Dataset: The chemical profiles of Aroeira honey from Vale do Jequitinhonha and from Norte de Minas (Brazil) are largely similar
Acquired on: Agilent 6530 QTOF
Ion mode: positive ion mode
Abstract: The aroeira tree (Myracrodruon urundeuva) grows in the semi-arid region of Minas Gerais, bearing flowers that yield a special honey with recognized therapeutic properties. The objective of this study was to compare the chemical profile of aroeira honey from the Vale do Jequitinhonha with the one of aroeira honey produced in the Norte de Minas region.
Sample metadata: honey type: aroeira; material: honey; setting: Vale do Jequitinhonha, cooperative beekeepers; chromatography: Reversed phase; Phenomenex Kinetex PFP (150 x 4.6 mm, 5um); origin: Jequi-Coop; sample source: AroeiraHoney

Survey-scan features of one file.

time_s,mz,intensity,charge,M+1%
666,239.086,1.1e3,-,-
666,412.175,1.1e3,-,-
667,349.097,3.9e3,-,-
667,327.141,2.4e3,-,-
667,351.130,2.1e3,-,-
667,391.126,1.4e3,-,-
667,186.116,1.2e3,-,-
667,285.125,2.3e3,-,-
667,221.083,2.2e3,-,-
667,201.075,1.9e3,-,-
667,120.077,1.4e3,-,-
667,373.180,1.4e3,-,-
667,163.109,1.4e3,-,-
667,308.088,1.2e3,-,-
667,243.936,1.1e3,-,-
668,280.151,1.5e3,-,-
668,231.103,1.4e3,-,-
668,251.121,1.2e3,-,-
668,247.083,2.1e3,-,-
668,281.065,1.7e3,-,-
669,109.025,2.2e3,-,-
669,120.041,1.8e3,-,-
669,299.106,1.3e3,-,-
669,657.364,3.0e3,1,36
669,401.175,2.8e3,-,-
669,344.146,2.7e3,-,-
669,287.142,2.6e3,-,-
669,148.036,1.7e3,-,-
669,274.167,1.7e3,-,-
669,158.056,1.4e3,-,-
669,217.046,1.3e3,-,-
669,243.116,1.1e3,-,-
669,179.067,1.1e3,-,-
670,151.108,3.6e3,-,-
670,123.113,3.0e3,-,-
670,340.175,2.4e3,-,-
670,331.176,1.9e3,-,-
670,244.937,1.8e3,-,-
670,433.111,1.5e3,-,-
670,127.034,1.5e3,-,-
670,268.108,1.4e3,-,-
670,362.214,5.0e3,-,-
670,287.145,1.9e3,-,-
670,415.124,1.8e3,-,-
670,169.122,1.6e3,-,-
670,126.964,1.4e3,-,-
670,261.123,1.3e3,-,-
670,444.242,1.2e3,-,-
670,105.031,1.2e3,-,-
671,347.163,2.2e3,-,-
671,248.089,1.9e3,-,-
671,153.087,1.2e3,-,-
671,251.086,2.2e3,-,-
671,517.214,1.9e3,-,-
671,169.118,1.7e3,-,-
671,459.159,1.2e3,-,-
672,516.211,3.9e3,1,39
672,129.098,2.1e3,-,-
672,305.059,1.9e3,-,-
672,182.187,1.6e3,-,-
672,133.047,1.5e3,-,-
672,269.128,1.4e3,-,-
672,311.144,1.7e3,-,-
672,160.073,1.7e3,-,-
672,309.123,1.1e3,-,-
673,483.173,2.5e3,-,-
673,283.083,1.5e3,-,-
673,363.111,1.3e3,-,-
673,335.139,1.1e3,-,-
673,108.076,3.3e3,-,-
673,160.988,3.2e3,-,-
673,299.136,2.3e3,-,-
673,229.138,1.7e3,-,-
673,116.928,1.4e3,-,-
673,216.118,1.2e3,-,-
674,129.097,1.5e3,-,-
674,372.169,1.4e3,-,-
674,217.102,1.1e3,-,-
674,162.109,1.1e3,-,-
674,118.083,3.5e3,-,-
675,135.041,3.5e3,-,-
675,149.092,1.4e3,-,-
675,274.167,1.2e3,-,-
675,165.086,1.1e3,-,-
675,194.115,1.1e3,-,-
675,139.108,2.7e3,-,-
675,137.057,1.3e3,-,-
675,215.124,1.2e3,-,-
675,348.087,1.1e3,-,-
676,118.062,4.0e3,-,-
676,144.041,3.9e3,-,-
676,247.127,3.1e3,-,-
676,265.020,1.9e3,-,-
676,199.999,1.9e3,-,-
676,365.102,1.7e3,-,-
676,116.047,1.5e3,-,-
676,245.077,2.6e3,-,-
676,225.143,1.4e3,-,-
676,150.125,1.4e3,-,-
676,177.089,1.1e3,-,-
677,239.122,1.5e3,-,-
677,205.082,1.3e3,-,-
677,133.923,2.1e3,-,-
677,111.041,1.2e3,-,-
677,177.086,1.2e3,-,-
677,391.226,1.1e3,-,-
678,109.098,4.5e3,-,-
678,446.169,3.1e3,1,43
678,253.101,2.2e3,-,-
678,109.068,2.2e3,-,-
678,201.119,1.7e3,-,-
678,227.126,1.6e3,-,-
678,373.179,1.6e3,-,-
678,369.058,1.2e3,-,-
678,141.955,1.5e3,-,-
678,211.060,1.4e3,-,-
678,295.148,1.2e3,-,-
678,261.127,1.2e3,-,-
679,254.076,4.1e3,1,25
679,153.125,2.3e3,-,-
679,211.127,2.0e3,-,-
679,186.087,1.5e3,-,-
679,227.122,2.1e3,-,-
679,151.071,1.7e3,-,-
679,200.106,1.6e3,-,-
679,116.971,1.2e3,-,-
679,165.123,1.1e3,-,-
679,214.085,1.1e3,-,-
680,300.082,2.2e3,-,-
680,135.114,1.7e3,-,-
680,299.106,1.5e3,-,-
680,423.154,1.5e3,-,-
680,293.126,1.4e3,-,-
680,149.054,2.0e3,-,-
680,129.099,1.7e3,-,-
680,100.928,1.6e3,-,-
680,278.100,1.4e3,-,-
680,268.093,1.2e3,-,-
680,417.139,1.1e3,-,-
680,273.098,1.1e3,-,-
681,362.187,2.9e3,-,-
681,343.141,2.7e3,-,-
681,305.153,1.5e3,-,-
681,331.107,1.5e3,-,-
681,136.110,1.3e3,-,-
681,271.147,2.2e3,-,-
681,350.099,1.4e3,-,-
681,223.060,1.4e3,-,-
681,198.124,1.1e3,-,-
682,701.391,1.8e3,-,-
682,144.075,1.3e3,-,-
682,128.139,1.1e3,-,-
682,417.200,1.1e3,-,-
682,379.279,1.1e3,-,-
682,329.163,3.2e3,-,-
682,365.099,1.9e3,-,-
682,347.162,1.7e3,-,-
682,311.145,1.6e3,-,-
682,271.110,1.2e3,-,-
682,273.094,1.2e3,-,-
683,248.072,4.2e3,-,-
683,232.129,3.1e3,-,-
683,223.022,1.7e3,-,-
683,240.990,1.6e3,-,-
683,283.079,1.5e3,-,-
683,277.097,1.2e3,-,-
683,163.034,1.2e3,-,-
683,225.012,4.1e3,-,-
683,363.109,2.3e3,-,-
683,227.009,2.3e3,-,-
683,209.005,2.1e3,-,-
683,420.196,1.8e3,-,-
683,252.055,1.7e3,-,-
683,151.109,1.3e3,-,-
683,341.148,1.2e3,-,-
684,597.305,3.9e3,1,30
684,178.994,3.6e3,-,-
684,177.988,3.1e3,-,-
684,221.061,3.0e3,-,-
684,575.159,2.3e3,1,46
684,107.044,2.1e3,-,-
684,581.104,2.0e3,-,-
684,287.145,1.8e3,-,-
684,132.991,1.8e3,-,-
684,522.168,1.7e3,-,-
684,369.101,1.7e3,-,-
684,503.175,1.4e3,-,-
684,122.127,1.3e3,-,-
684,307.106,1.2e3,-,-
684,263.053,1.2e3,-,-
684,264.967,1.2e3,-,-
684,584.160,1.1e3,-,-
684,302.989,5.1e3,-,-
684,377.081,4.9e3,1,31
684,559.111,4.5e3,1,48
684,439.051,4.3e3,1,32
684,108.052,4.2e3,-,-
684,193.012,3.8e3,-,-
684,220.021,3.7e3,-,-
684,389.115,3.5e3,-,-
